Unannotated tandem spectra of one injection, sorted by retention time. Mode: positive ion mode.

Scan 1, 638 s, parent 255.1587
              mass/charge    relative abundance (%)
---------------------------------------------------
                  54.9440                        10
                  56.9450                        33
                  69.0231                        14
                  70.9901                         7
                  81.0300                         9
                  83.0640                        13
                  90.9771                        18
                  95.0310                        20
                  97.0240                        11
                  98.9830                         8
                 107.0661                        12
                 109.0480                        36
                 111.1251                         9
                 114.1190                         8
                 119.0020                         6
                 121.0591                        14
                 122.9931                        10
                 125.1230                         8
                 135.0531                        19
                 137.1030                        16
                 139.0211                        20
                 149.0430                        24
                 151.1160                        23
                 153.0760                         9
                 157.0391                         6
                 159.0880                         7
                 161.0361                         9
                 167.0790                        17
                 181.0400                         7
                 191.0260                        12
                 193.1000                         7
                 195.1100                       100
                 199.2560                        10
                 219.0640                         6
                 227.1440                         8
                 237.1140                        11

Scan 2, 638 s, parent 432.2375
              mass/charge    relative abundance (%)
---------------------------------------------------
                  69.0210                         2
                  81.0520                         2
                  91.0121                         3
                  98.9601                         4
                 107.1290                         6
                 108.9760                         2
                 111.0680                         2
                 117.0150                         3
                 118.0720                         2
                 119.1080                       100
                 120.0880                        17
                 123.0190                         7
                 128.9021                         2
                 133.1140                        11
                 134.0200                         5
                 135.1080                        39
                 135.9751                         5
                 144.9561                         2
                 147.0251                         3
                 158.0540                         2
                 176.9221                         3
                 202.0830                         5
                 203.1210                         2
                 216.0901                         2
                 217.1201                         3
                 281.0270                         4
                 339.2831                         4
                 361.9590                         3
                 397.2920                         3
                 414.2900                         9
                 414.8700                         2
                 415.3841                         3

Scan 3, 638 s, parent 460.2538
              mass/charge    relative abundance (%)
---------------------------------------------------
                  73.0230                        27
                  84.0280                        15
                  90.9630                        11
                 102.1050                        29
                 119.0660                        29
                 123.0170                        62
                 132.9871                        10
                 146.9590                        15
                 148.9271                        49
                 149.8770                        23
                 159.0410                        15
                 164.1190                        10
                 166.9861                        44
                 168.0230                        23
                 184.0900                        13
                 188.8431                        10
                 202.0700                        18
                 216.0670                       100
                 221.0170                        32
                 222.0880                        41
                 224.9680                        52
                 226.0520                        58
                 227.1760                        15
                 239.0640                        70
                 240.0630                        69
                 245.9480                        89
                 255.1790                        11
                 282.0981                        14
                 285.0560                        10
                 286.0400                        11
                 298.9720                        26
                 300.1170                        45
                 314.1561                        12
                 360.1810                        40
                 369.1260                        12
                 442.3990                        12

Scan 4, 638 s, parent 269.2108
              mass/charge    relative abundance (%)
---------------------------------------------------
                  54.9201                        26
                  56.9930                         7
                  66.9740                         3
                  69.0470                         6
                  81.0290                         8
                  83.0940                         5
                  85.0570                         4
                  93.0700                         2
                  95.0920                         3
                  97.0411                         4
                  99.0861                       100
                 109.0360                         4
                 111.0940                         3
                 121.0980                         4
                 123.1100                         4
                 135.0681                         3
                 137.0760                         2
                 165.0290                         6
                 171.0281                         3
                 191.0610                         2
                 195.1010                         4
                 209.1820                         2
                 213.1580                         2
                 251.1170                         6

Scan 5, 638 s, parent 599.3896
              mass/charge    relative abundance (%)
---------------------------------------------------
                  84.0631                        15
                 101.1361                         7
                 102.0540                        31
                 110.8681                         6
                 119.0201                        10
                 123.1260                        45
                 165.9070                         6
                 184.0480                        64
                 202.0120                        12
                 215.8450                        12
                 216.1630                        55
                 228.0801                         6
                 285.2770                        22
                 298.1950                       100
                 302.1671                         7
                 312.1920                         9
                 339.9400                         7
                 343.3840                         6
                 345.0710                         8
                 375.2420                         6
                 376.8121                         6
                 379.3201                        11
                 385.2060                        96
                 393.3931                         6
                 433.1310                         7
                 454.2910                        10
                 467.3451                         7
                 476.2440                         8
                 477.3530                        12
                 477.8010                         6
                 498.3521                         7
                 499.3370                        38
                 502.8411                         6
                 526.7300                         9
                 529.3850                         8
                 581.1430                         7

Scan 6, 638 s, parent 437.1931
              mass/charge    relative abundance (%)
---------------------------------------------------
                  56.9620                         9
                  80.9570                        21
                  99.0520                        32
                  99.9721                         8
                 102.1201                        33
                 111.0321                         8
                 123.1531                       100
                 140.1650                        10
                 143.0840                        27
                 145.0610                        15
                 184.1380                        30
                 193.1601                        22
                 202.0470                        66
                 215.1430                        10
                 216.0711                        36
                 224.9880                        10
                 226.9101                        10
                 239.0600                         9
                 245.0381                        19
                 246.0941                        12
                 265.1430                        30
                 287.3501                         7
                 290.2380                         7
                 291.0850                        11
                 299.1180                         7
                 306.7700                        19
                 322.9901                         9
                 344.9800                         9
                 356.3480                        13
                 356.7490                         8
                 359.8781                        11
                 367.0851                        11
                 377.3361                         9
                 406.1330                         8
                 406.7470                         9
                 419.1140                        17

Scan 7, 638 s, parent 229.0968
              mass/charge    relative abundance (%)
---------------------------------------------------
                  55.0080                        28
                  56.9320                         9
                  66.9591                        12
                  67.8950                         5
                  69.0471                        33
                  71.0460                         4
                  73.0130                         5
                  81.0070                        10
                  82.0010                         8
                  83.0431                        21
                  84.0140                         6
                  85.0540                         5
                  88.0791                        10
                  96.9980                         9
                  98.1210                         4
                  99.1120                         5
                 100.0291                       100
                 101.0821                         5
                 105.1000                         7
                 108.0471                        47
                 109.0420                        20
                 110.0891                        11
                 111.0011                         8
                 114.0760                        19
                 115.0740                        11
                 121.1050                         7
                 123.0601                         8
                 146.9520                         4
                 151.0571                        10
                 155.1160                         4
                 169.0880                         4
                 173.1441                         4
                 176.0810                         5
                 186.9801                         6
                 201.2190                         4
                 211.0750                         5

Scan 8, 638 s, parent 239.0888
              mass/charge    relative abundance (%)
---------------------------------------------------
                  44.9441                        35
                  54.9660                         9
                  56.9120                        48
                  58.9991                         8
                  67.0350                        11
                  69.0000                        13
                  72.9520                        26
                  80.9810                        15
                  83.0260                        12
                  89.0480                        30
                  91.0100                        49
                  94.9930                        21
                  98.9641                         8
                 105.0280                        46
                 107.1111                         9
                 109.1131                        23
                 111.1131                        13
                 112.9481                         7
                 119.0971                        11
                 121.0921                        14
                 123.1400                        22
                 132.9680                        21
                 136.9790                         9
                 151.1190                        10
                 153.0810                         9
                 154.9980                        12
                 157.1221                         9
                 161.0450                         8
                 162.9660                        20
                 165.0270                        14
                 179.0101                        21
                 193.0190                        20
                 197.0290                        12
                 207.1111                        10
                 211.0661                         7
                 221.1290                       100

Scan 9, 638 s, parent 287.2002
              mass/charge    relative abundance (%)
---------------------------------------------------
                  55.0140                        13
                  56.8891                        11
                  68.9611                        21
                  72.9400                         7
                  81.0490                         6
                  83.0081                         5
                  84.1160                         7
                  85.0250                         7
                  97.0990                        10
                  99.0570                        41
                 111.0810                        22
                 112.0990                         5
                 112.9650                        12
                 121.1110                         5
                 124.9781                         8
                 133.1250                         5
                 134.8640                        10
                 136.0770                         9
                 142.9500                         7
                 159.0580                         5
                 160.9680                         8
                 161.8640                         8
                 171.0710                        11
                 171.9210                         5
                 177.1110                         7
                 200.9930                        50
                 202.0611                       100
                 213.0880                         8
                 215.0741                         6
                 217.9070                         5
                 223.0540                         6
                 226.8030                         5
                 227.1720                         9
                 241.2580                         5
                 245.0510                         6
                 269.1790                        18

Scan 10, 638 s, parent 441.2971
              mass/charge    relative abundance (%)
---------------------------------------------------
                  71.0670                         2
                  81.1050                         4
                  99.0201                       100
                 102.0960                         8
                 118.8811                         3
                 123.1380                        14
                 132.9740                         3
                 136.9801                         4
                 168.1581                         2
                 177.0411                         3
                 180.9680                         3
                 184.1390                         7
                 202.1490                         6
                 216.2190                         2
                 223.1101                         2
                 227.0390                         2
                 284.1250                         3
                 285.0130                         4
                 315.2560                         2
                 341.0730                         2
                 352.0681                        37
                 367.0100                         3
                 405.0840                         3
                 413.2520                         3
                 422.9740                         3
                 423.4071                         2

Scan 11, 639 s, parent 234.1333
              mass/charge    relative abundance (%)
---------------------------------------------------
                  56.9421                       100
                  59.0000                         2
                  68.9630                         2
                  81.0381                         3
                  85.0370                         2
                  95.1191                         4
                  99.0391                         3
                 101.0100                         4
                 109.0810                         4
                 119.0930                         3
                 121.0420                         6
                 123.0810                         7
                 135.0130                         4
                 137.1471                         2
                 160.9371                         3
                 164.0681                         2
                 165.0300                         6
                 172.9340                         3
                 175.0651                         3
                 177.0340                         3
                 179.0860                        99
                 189.0610                         3
                 193.0800                         4
                 217.0670                         9
                 218.1050                         3
                 219.0400                         3

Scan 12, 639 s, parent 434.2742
              mass/charge    relative abundance (%)
---------------------------------------------------
                  71.0390                        61
                  83.9990                        62
                  85.0310                        39
                  87.0180                        21
                  94.9470                        30
                  97.0670                        52
                  99.0840                        38
                 102.1030                        70
                 109.9700                        24
                 118.9860                        50
                 119.9610                        74
                 121.1460                        29
                 135.0960                        44
                 143.0420                        36
                 145.0230                        24
                 148.8530                        23
                 151.1720                        21
                 184.0261                        48
                 196.8400                        27
                 202.0450                       100
                 212.9370                        42
                 227.0861                        50
                 229.1031                        46
                 233.1230                        21
                 234.2001                        55
                 245.0020                        29
                 254.1201                        27
                 278.9920                        21
                 284.1940                        50
                 291.1260                        38
                 321.1360                        44
                 322.1930                        26
                 326.1501                        25
                 343.1960                        29
                 373.9550                        26
                 399.3020                        44

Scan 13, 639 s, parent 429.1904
              mass/charge    relative abundance (%)
---------------------------------------------------
                  68.9520                         6
                  73.0031                         4
                  81.0200                         3
                  83.1010                         3
                  91.0660                         4
                  98.9921                         8
                 104.9721                         2
                 111.0000                         4
                 119.0841                        53
                 129.1080                         4
                 133.0280                       100
                 135.0430                         3
                 147.0390                         3
                 148.9890                         5
                 166.9570                         3
                 203.0820                         4
                 204.1071                         4
                 208.8351                         2
                 279.2170                         2
                 340.9501                         2
                 358.9550                        14
                 429.1880                         6

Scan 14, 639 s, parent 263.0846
              mass/charge    relative abundance (%)
---------------------------------------------------
                  54.9890                         3
                  56.9710                         7
                  69.0240                         3
                  81.0840                        11
                  83.0900                         3
                  92.9310                         3
                  94.9990                        12
                  99.1330                         5
                 105.0320                         3
                 107.0490                         4
                 119.0300                         4
                 120.9700                         4
                 123.0841                         7
                 131.0261                         2
                 133.0180                         5
                 135.0500                         3
                 144.9661                         5
                 146.9550                         4
                 149.1050                         4
                 150.9071                         3
                 161.1350                         3
                 161.9460                         4
                 162.9550                        14
                 164.0190                        24
                 165.0230                        17
                 174.9470                         4
                 189.1971                         4
                 193.1230                         2
                 202.9731                         4
                 205.0820                        12
                 207.1250                         4
                 217.1760                         8
                 218.0281                         3
                 221.0170                       100
                 235.0820                         5
                 245.1451                        13

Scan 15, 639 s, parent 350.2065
              mass/charge    relative abundance (%)
---------------------------------------------------
                  56.9660                        13
                  70.9740                        21
                  80.9860                        14
                  84.0951                        18
                  94.9990                        12
                  97.0810                        14
                  99.0931                        62
                 115.1210                        29
                 117.0470                        12
                 118.9490                        11
                 120.9990                        21
                 121.9960                        19
                 123.1021                        74
                 133.1241                        42
                 143.0690                        88
                 145.0430                        30
                 147.1571                        33
                 147.9930                        24
                 159.1501                        18
                 171.0630                       100
                 176.0611                        20
                 184.0831                        25
                 185.1990                        17
                 191.1120                        17
                 202.1310                        98
                 209.1210                        18
                 216.0530                        38
                 230.0741                        18
                 242.1891                        11
                 250.0701                        30
                 290.2841                        11
                 304.2551                        14
                 306.1760                        15
                 315.0990                        13
                 324.3910                        13
                 332.9510                        11

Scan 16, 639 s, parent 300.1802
              mass/charge    relative abundance (%)
---------------------------------------------------
                  56.9920                        19
                  58.0510                         8
                  66.9641                         4
                  69.0520                         5
                  80.9870                        18
                  83.0251                         5
                  84.0441                         4
                  85.0840                         8
                  86.0570                       100
                  95.1150                         4
                  97.0881                         6
                  98.9760                         9
                 111.0051                         4
                 112.0600                         9
                 115.0240                         6
                 118.0820                         5
                 123.0940                        76
                 143.0781                        18
                 144.9200                         6
                 159.0070                        12
                 163.0121                         5
                 164.1070                         6
                 165.0610                         7
                 165.8990                        13
                 168.1591                        16
                 175.9981                         6
                 184.1431                         4
                 193.1410                        12
                 202.1340                        19
                 216.0730                        23
                 226.0830                         4
                 227.0500                         4
                 250.1470                         6
                 265.2100                         7
                 282.1451                        78
                 282.9691                         4

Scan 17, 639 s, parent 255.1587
              mass/charge    relative abundance (%)
---------------------------------------------------
                  56.9430                        61
                  57.9800                        22
                  60.0190                        16
                  69.9340                        12
                  71.0721                        43
                  80.9640                        23
                  84.0321                        23
                  85.0380                        44
                  88.0271                        33
                  89.0851                        26
                  92.0010                        15
                  95.1100                        35
                 104.9670                        23
                 106.0651                        19
                 110.1020                        18
                 112.0531                        26
                 120.9660                        20
                 126.1611                        13
                 133.0570                        25
                 136.0570                        14
                 137.8990                        15
                 138.8671                        21
                 140.0440                        24
                 142.9840                        13
                 150.1181                        23
                 152.1580                        43
                 153.8650                        16
                 167.0770                        15
                 168.0091                        15
                 182.0930                        18
                 192.0981                        20
                 196.1000                       100
                 200.0860                        16
                 210.2071                        13
                 228.1211                        17
                 238.1731                        37

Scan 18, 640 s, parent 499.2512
              mass/charge    relative abundance (%)
---------------------------------------------------
                  84.0970                        22
                 102.0361                        43
                 123.1150                       100
                 130.0830                        12
                 159.0261                        21
                 166.1161                        13
                 177.1730                        24
                 180.8680                        18
                 184.1320                        33
                 193.0430                        19
                 202.1561                        47
                 202.9651                        14
                 216.0480                        70
                 235.0280                        12
                 237.1260                        15
                 245.2360                        12
                 271.1511                        17
                 284.0800                        14
                 285.0660                        50
                 286.1970                        17
                 298.1250                        28
                 307.2300                        15
                 311.2581                        12
                 367.3090                        13
                 378.9530                        22
                 387.9930                        13
                 392.0720                        43
                 392.4441                        19
                 411.4971                        14
                 412.0570                        13
                 413.3860                        22
                 426.7191                        13
                 427.5201                        19
                 450.9900                        18
                 453.1810                        13
                 485.2831                        12

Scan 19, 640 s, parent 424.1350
              mass/charge    relative abundance (%)
---------------------------------------------------
                  58.9470                         4
                  71.0381                         4
                  81.0810                        10
                  97.0980                         4
                  99.0220                       100
                 101.0100                        10
                 102.1280                        13
                 123.1460                        21
                 142.9640                        12
                 145.0390                         3
                 159.2070                         3
                 184.1161                         8
                 194.9960                         4
                 201.9881                        26
                 202.9630                         5
                 216.2451                        11
                 220.2770                         3
                 225.0540                         3
                 255.0220                         5
                 274.9940                         3
                 282.8310                         6
                 284.2510                         4
                 284.7180                        12
                 285.2570                         4
                 291.2390                         4
                 301.0681                         3
                 302.0991                         9
                 317.9070                         4
                 324.0110                         5
                 342.9601                         3
                 346.0010                         7
                 352.0770                        10
                 360.1431                         4
                 385.0770                         9
                 388.2710                         3
                 407.3460                         4

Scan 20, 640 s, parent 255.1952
              mass/charge    relative abundance (%)
---------------------------------------------------
                  54.9500                         8
                  56.9401                        35
                  69.0921                        11
                  71.0670                         8
                  81.0650                         7
                  83.0940                        18
                  85.0220                         8
                  90.9790                        19
                  95.1131                        23
                  97.0441                        10
                 106.9990                        16
                 109.0790                        36
                 111.1080                        10
                 119.0260                         9
                 121.1080                         9
                 123.0890                        21
                 125.1420                        13
                 133.0300                         8
                 135.1010                        15
                 137.0341                        14
                 139.0891                        29
                 142.0040                         7
                 143.0860                         5
                 149.0211                        30
                 151.1130                        24
                 153.1670                         8
                 167.1070                        13
                 171.1860                         6
                 181.0101                        10
                 191.1980                        11
                 195.1331                       100
                 199.0791                        15
                 201.2241                         6
                 219.0541                         7
                 227.1690                         6
                 237.1510                        11

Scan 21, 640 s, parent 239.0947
              mass/charge    relative abundance (%)
---------------------------------------------------
                  44.9291                        14
                  54.9240                        19
                  56.9640                        21
                  69.0150                        13
                  72.9980                        22
                  82.9981                        20
                  84.1110                        19
                  89.0261                        14
                  91.0031                        30
                  93.0940                        14
                  95.0000                        25
                  96.0190                        11
                  98.9311                        14
                 104.8650                        22
                 106.1310                        16
                 110.9390                        43
                 116.9250                        12
                 120.0971                         9
                 138.0430                        12
                 140.0891                        12
                 152.1911                        11
                 153.9710                        12
                 158.0190                        17
                 163.0201                        14
                 165.8991                        12
                 168.1440                        10
                 180.2161                        11
                 184.0880                        17
                 195.1461                        12
                 196.7840                        13
                 197.9470                        32
                 207.9910                        17
                 212.1291                        32
                 222.1090                       100
                 223.1650                        19
                 225.8760                        12

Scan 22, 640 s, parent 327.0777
              mass/charge    relative abundance (%)
---------------------------------------------------
                  56.9490                        12
                  58.0001                         7
                  66.9831                        10
                  72.9570                        13
                  81.0030                        16
                  84.0380                        18
                  84.9960                        22
                  91.0060                        12
                  95.0550                        12
                  98.9010                        42
                 101.9740                        11
                 123.1020                        33
                 143.1630                        26
                 144.8730                        10
                 153.9501                         6
                 156.0121                         7
                 162.8710                         6
                 183.9920                         9
                 188.0500                         6
                 196.1890                         7
                 202.0970                        31
                 216.0880                        11
                 221.0740                        94
                 225.0590                        45
                 227.0690                         9
                 228.1760                        20
                 229.0811                         7
                 233.0540                         6
                 237.1851                         5
                 239.0160                       100
                 250.2691                        10
                 268.1450                         7
                 269.0270                         8
                 275.2961                         8
                 309.9151                         7
                 324.1411                         5

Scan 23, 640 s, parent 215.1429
              mass/charge    relative abundance (%)
---------------------------------------------------
                  42.9360                         4
                  55.0501                         9
                  57.0070                        23
                  68.9950                         7
                  70.9310                         5
                  79.0461                         3
                  81.0430                         5
                  83.0510                         5
                  91.0161                         3
                  99.0591                         3
                 100.0791                        14
                 101.0731                         3
                 105.0050                         3
                 109.1130                         4
                 111.0860                         3
                 121.0061                       100
                 122.9861                         2
                 127.1080                         3
                 128.1050                         4
                 130.9810                         4
                 132.9491                         3
                 139.0311                         3
                 141.0811                         3
                 143.1230                         3
                 145.0950                         6
                 147.0190                         3
                 154.8811                         2
                 159.0650                        20
                 168.0170                         4
                 169.0730                         3
                 172.8550                         3
                 175.0121                         3
                 180.0540                         9
                 182.0671                         2
                 187.0300                        10
                 197.0381                         4

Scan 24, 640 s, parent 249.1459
              mass/charge    relative abundance (%)
---------------------------------------------------
                  54.9960                        11
                  56.9120                        42
                  58.9650                        24
                  68.9730                        10
                  81.0930                        18
                  83.0550                         9
                  90.9820                        10
                  94.9890                        23
                  97.0740                        19
                 109.0640                        33
                 115.0990                        10
                 118.0870                        53
                 119.1530                        17
                 121.0831                        27
                 123.0790                        18
                 132.9640                        23
                 135.1490                        26
                 137.0840                        17
                 145.0740                        10
                 147.0401                        11
                 149.1681                        14
                 151.1521                        19
                 161.0511                       100
                 163.0030                         8
                 165.1620                        10
                 175.0261                        19
                 179.1621                         8
                 189.1220                        15
                 191.0300                         9
                 193.0420                        92
                 203.1101                        20
                 205.2460                         8
                 207.1900                        13
                 213.1440                        10
                 221.1060                        19
                 231.2330                        24

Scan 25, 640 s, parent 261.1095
              mass/charge    relative abundance (%)
---------------------------------------------------
                  54.8960                        44
                  56.9540                        76
                  81.0490                        56
                  83.0921                        37
                  94.9530                        71
                 104.9900                        31
                 107.0050                        49
                 111.0031                        23
                 112.0441                        34
                 114.0520                        28
                 120.9640                        43
                 123.0270                        61
                 131.0200                        36
                 132.1731                        43
                 135.1230                        42
                 137.0901                        45
                 139.0920                        34
                 148.9640                        68
                 158.9940                        95
                 160.0290                        91
                 161.0480                        51
                 164.9000                        27
                 169.9050                        23
                 170.8961                        25
                 173.0610                        56
                 175.0730                        28
                 187.1400                        42
                 189.1251                        30
                 190.8611                        26
                 201.2280                        41
                 203.1990                        41
                 205.1090                        74
                 215.0981                        31
                 219.0790                        92
                 229.1480                        23
                 243.1660                       100

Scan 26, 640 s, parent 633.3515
              mass/charge    relative abundance (%)
---------------------------------------------------
                  80.9800                        21
                  84.0750                        11
                 100.0301                         8
                 102.0070                        10
                 123.0971                        80
                 123.9540                         9
                 153.1510                        12
                 158.9320                         9
                 202.0910                        64
                 216.1301                       100
                 255.1780                         8
                 271.2381                        17
                 284.1541                        20
                 284.9410                        12
                 285.2760                        15
                 298.2111                        15
                 311.0150                        10
                 313.3840                         8
                 325.7411                        37
                 383.0730                        11
                 384.7071                        25
                 397.8630                        11
                 419.2231                        36
                 425.8021                        26
                 453.1320                        12
                 453.4370                        14
                 457.1200                        12
                 485.4371                        18
                 526.2610                        22
                 526.8150                        24
                 533.2480                        12
                 567.3340                        24
                 577.9091                        10
                 597.2780                        12
                 598.2390                        19
                 615.1550                        11

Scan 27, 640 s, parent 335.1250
              mass/charge    relative abundance (%)
---------------------------------------------------
                  57.0360                         2
                  69.0190                         2
                  80.9880                         3
                  85.0411                         3
                  88.9530                         1
                  91.0230                         1
                 102.1411                         3
                 111.0721                         1
                 121.0391                        11
                 123.1090                         6
                 138.9641                         1
                 143.1781                         3
                 145.1140                         4
                 149.0491                         8
                 163.0580                         2
                 164.9890                         1
                 166.9981                         2
                 171.0981                         2
                 184.1290                         2
                 188.9701                         1
                 190.9360                         1
                 199.1400                         2
                 201.9560                         4
                 203.0171                         3
                 220.9770                         1
                 227.1391                         1
                 229.0881                         1
                 241.0660                        10
                 247.0521                         1
                 261.1631                         3
                 271.2170                         2
                 275.1010                         1
                 285.1151                         2
                 289.2031                         1
                 317.0921                         3
                 335.1201                       100

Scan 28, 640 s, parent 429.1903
              mass/charge    relative abundance (%)
---------------------------------------------------
                  56.9130                         3
                  68.9610                         7
                  73.0840                         8
                  80.9550                        10
                  83.0770                         4
                  83.9860                         6
                  91.1120                         7
                  99.0000                         7
                 102.0600                         3
                 111.0571                         5
                 119.1070                        60
                 120.0790                        32
                 123.0851                        30
                 129.0460                         5
                 133.0520                       100
                 134.0430                        59
                 134.9830                         5
                 143.0310                         3
                 147.1220                         6
                 149.0720                         5
                 150.1160                         3
                 158.9840                        10
                 175.9261                         5
                 183.9631                         4
                 202.0241                         3
                 215.8901                         8
                 216.2211                        90
                 242.0450                         5
                 266.1741                         4
                 279.2410                         3
                 341.9771                         3
                 342.3060                         3
                 358.7610                         8
                 359.1480                         6
                 359.8950                        22
                 384.7320                         4

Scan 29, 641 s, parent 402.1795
              mass/charge    relative abundance (%)
---------------------------------------------------
                  56.9691                         8
                  73.0800                        16
                  81.0111                        13
                  91.1120                        17
                  99.0601                        60
                 100.0500                        20
                 123.0330                        36
                 128.9651                         8
                 138.9910                         9
                 149.0011                        32
                 150.0120                        16
                 156.9750                        15
                 166.9710                        21
                 168.0621                        14
                 171.0831                        35
                 185.0540                        16
                 197.0441                        11
                 202.0670                        23
                 221.0921                        62
                 222.0961                        58
                 225.0961                        95
                 225.9270                        92
                 227.1011                         9
                 228.0710                        21
                 239.1060                        61
                 240.0921                        71
                 271.1460                         8
                 295.1530                        19
                 296.1480                       100
                 299.2210                         9
                 300.0750                        46
                 313.0930                        11
                 314.0510                        15
                 329.1250                         9
                 367.2131                         8
                 385.2480                        15

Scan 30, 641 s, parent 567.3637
              mass/charge    relative abundance (%)
---------------------------------------------------
                  80.9491                        12
                 121.1140                         5
                 122.9921                        29
                 166.0370                        28
                 170.9930                         6
                 183.0980                         6
                 184.0791                         5
                 202.1010                        34
                 216.2440                         8
                 234.0820                         6
                 245.0951                        14
                 281.7480                        13
                 284.2130                        23
                 285.0691                        33
                 311.2070                         5
                 324.3040                         7
                 325.9230                        14
                 366.8100                        10
                 384.8650                         7
                 391.9860                         6
                 406.4420                         5
                 425.8410                        18
                 439.2211                         5
                 455.3040                         5
                 464.9410                         6
                 484.7391                        11
                 485.2850                       100
                 505.2320                        13
                 517.0520                         5
                 520.0910                         5
                 526.3340                        89
                 526.8360                        12
                 527.6901                        13
                 538.3251                         7
                 549.2401                         6
                 554.5440                         4

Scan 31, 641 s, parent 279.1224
              mass/charge    relative abundance (%)
---------------------------------------------------
                  57.0010                        14
                 133.0430                         2
                 149.0170                       100
                 219.0620                         3

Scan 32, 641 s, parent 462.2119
              mass/charge    relative abundance (%)
---------------------------------------------------
                  72.9950                        12
                  91.0140                        12
                 133.0900                         7
                 149.0011                        11
                 166.9720                        10
                 222.9780                         4
                 224.9771                         4
                 324.9040                         3
                 341.0131                        16
                 342.9690                         4
                 358.9600                       100
                 429.0780                        37
                 445.1211                         6

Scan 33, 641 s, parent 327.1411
              mass/charge    relative abundance (%)
---------------------------------------------------
                  67.0290                         3
                  81.0531                         3
                  94.9720                         8
                  97.0530                         4
                  99.0100                       100
                 109.1230                         3
                 121.0221                         5
                 123.0500                         6
                 136.9611                         4
                 147.0441                         2
                 152.0201                         2
                 153.0170                        12
                 162.9501                         3
                 171.2061                         5
                 174.8911                        17
                 179.1790                         2
                 196.9991                         2
                 215.0220                         8
                 228.1241                         4
                 229.2120                         6
                 233.0170                        26
                 239.1930                         3
                 251.0880                        11
                 266.9951                         3
                 285.1470                         3
                 309.1170                         7

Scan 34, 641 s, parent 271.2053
              mass/charge    relative abundance (%)
---------------------------------------------------
                  56.9701                        88
                  68.9600                        19
                  71.0881                        21
                  81.0211                        18
                  83.0631                        32
                  84.1031                        16
                  85.0171                        17
                  95.0550                        35
                  97.1280                        15
                  99.1000                        23
                 118.9690                        16
                 121.0780                        19
                 123.0450                        46
                 125.1360                        20
                 133.0930                        17
                 135.0011                        19
                 139.0080                        16
                 141.1060                        22
                 144.9960                        25
                 147.0890                        30
                 149.0780                        18
                 152.9890                        28
                 158.9821                       100
                 169.0381                        58
                 171.0490                        26
                 183.0040                        15
                 196.8460                        19
                 197.1570                        31
                 201.1241                        20
                 202.0930                        25
                 211.1120                        44
                 213.1491                        17
                 214.9990                        27
                 229.0330                        50
                 243.0930                        15
                 252.9910                        28

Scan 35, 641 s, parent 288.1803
              mass/charge    relative abundance (%)
---------------------------------------------------
                  56.9160                        36
                  68.9910                        12
                  70.0060                         7
                  73.9840                        40
                  81.0410                         9
                  83.0610                        12
                  85.0831                        24
                  86.1151                        20
                  94.9650                        18
                  99.0410                        23
                 119.1160                        14
                 123.1580                        25
                 125.1441                        10
                 135.1351                        12
                 139.0840                         8
                 141.0380                        21
                 142.9940                         8
                 146.8651                        10
                 153.1671                        28
                 156.1811                         8
                 158.9610                        80
                 160.9681                        11
                 167.0381                        11
                 169.1700                        14
                 172.1210                         8
                 173.0401                         7
                 197.1040                        21
                 201.1770                        12
                 202.0690                        46
                 203.0891                        30
                 215.0851                       100
                 225.1990                        19
                 253.0750                        19
                 260.1701                        16
                 270.2180                        26
                 271.2330                        28

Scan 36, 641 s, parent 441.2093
              mass/charge    relative abundance (%)
---------------------------------------------------
                  84.1121                         7
                  99.0220                       100
                 102.0500                        10
                 108.9751                         6
                 119.1251                         3
                 121.1580                         5
                 123.1420                        25
                 133.0731                         7
                 140.0810                         5
                 143.1520                         3
                 148.9671                         3
                 168.0421                         3
                 177.2041                         5
                 180.9370                         6
                 184.0031                        10
                 195.0911                         5
                 197.2101                         4
                 202.0581                         8
                 216.0141                         4
                 237.2200                         5
                 241.0580                         5
                 265.0690                         3
                 277.0670                         3
                 279.0731                         3
                 284.0500                         5
                 311.1640                         6
                 315.1800                         5
                 317.1250                         3
                 334.6740                         3
                 335.3591                         3
                 341.2510                         5
                 352.1641                        44
                 369.1130                         3
                 377.3870                         3
                 405.1011                         5
                 423.1650                         8

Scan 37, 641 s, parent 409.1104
              mass/charge    relative abundance (%)
---------------------------------------------------
                  80.9740                         3
                  84.0300                         4
                 101.0080                         2
                 123.1590                         7
                 124.1590                         3
                 136.9340                         2
                 143.0061                         3
                 145.0030                         4
                 149.9651                         2
                 184.1090                         3
                 196.9820                         3
                 202.0140                         5
                 210.9840                         3
                 221.1300                         4
                 225.1380                         5
                 229.0200                       100
                 241.0360                         3
                 245.1111                         3
                 264.9380                         2
                 271.0121                        66
                 277.2880                         3
                 284.7300                         5
                 289.2350                         4
                 291.1331                         2
                 303.1861                         2
                 312.8860                         4
                 313.9021                         2
                 324.1761                         2
                 335.1441                         5
                 349.0280                         8
                 352.8000                         2
                 364.7390                         3
                 367.1841                         3
                 383.3521                         2
                 384.7381                         2
                 391.2561                         6

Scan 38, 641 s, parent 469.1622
              mass/charge    relative abundance (%)
---------------------------------------------------
                  57.9091                         4
                  81.0400                        10
                 102.1050                        14
                 123.0800                        34
                 133.0210                        16
                 140.0731                         6
                 143.0440                         4
                 170.9871                         5
                 184.1050                        11
                 202.0081                        25
                 216.0560                        17
                 258.1150                         4
                 262.8961                         4
                 285.3470                         4
                 303.0471                         6
                 313.1010                        20
                 319.0450                        17
                 326.2820                         4
                 327.3390                         4
                 329.1380                         9
                 330.9371                         4
                 335.0311                         4
                 339.1310                         4
                 341.1550                         6
                 347.3010                         4
                 367.2010                         4
                 391.8950                         5
                 392.3421                         8
                 422.1160                        22
                 423.1950                        46
                 439.1940                         8
                 441.3421                         6
                 451.1290                        35
                 451.5210                         7
                 452.1700                       100
                 454.4550                         5

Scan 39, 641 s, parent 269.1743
              mass/charge    relative abundance (%)
---------------------------------------------------
                  54.9361                        27
                  57.0781                         6
                  69.0510                         4
                  80.9940                         4
                  83.0560                         5
                  95.0660                         2
                  97.0460                         4
                  99.0571                       100
                 107.1290                         2
                 109.0320                         3
                 121.0170                         3
                 123.1090                         2
                 125.1530                         2
                 135.0590                         2
                 165.1030                         3
                 211.1130                         2
                 213.0800                         3

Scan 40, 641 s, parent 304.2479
              mass/charge    relative abundance (%)
---------------------------------------------------
                  54.9770                         8
                  56.9321                         5
                  57.8980                         7
                  68.9920                        40
                  71.0891                         6
                  72.9941                         5
                  83.0640                         7
                  84.0990                         4
                  85.0150                         6
                  90.9860                         5
                  99.0320                        27
                 102.1411                         3
                 107.1411                         4
                 111.0431                       100
                 113.0441                        67
                 117.0091                         4
                 121.0210                         3
                 143.0820                        11
                 145.1280                         4
                 148.1880                         3
                 157.0270                         3
                 158.8991                         4
                 162.9490                         4
                 175.0931                         3
                 182.0950                         5
                 185.9570                         4
                 199.2240                         6
                 202.0080                         4
                 212.1851                         4
                 214.9940                        10
                 230.1350                         4
                 244.0090                         4
                 258.0730                         5
                 276.1811                         3
                 286.0010                         9
                 287.0911                         4

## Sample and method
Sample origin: Homo sapiens
MS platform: Orbitrap Eclipse
Method: MS/MS in quadrupole linear ion trap
Material: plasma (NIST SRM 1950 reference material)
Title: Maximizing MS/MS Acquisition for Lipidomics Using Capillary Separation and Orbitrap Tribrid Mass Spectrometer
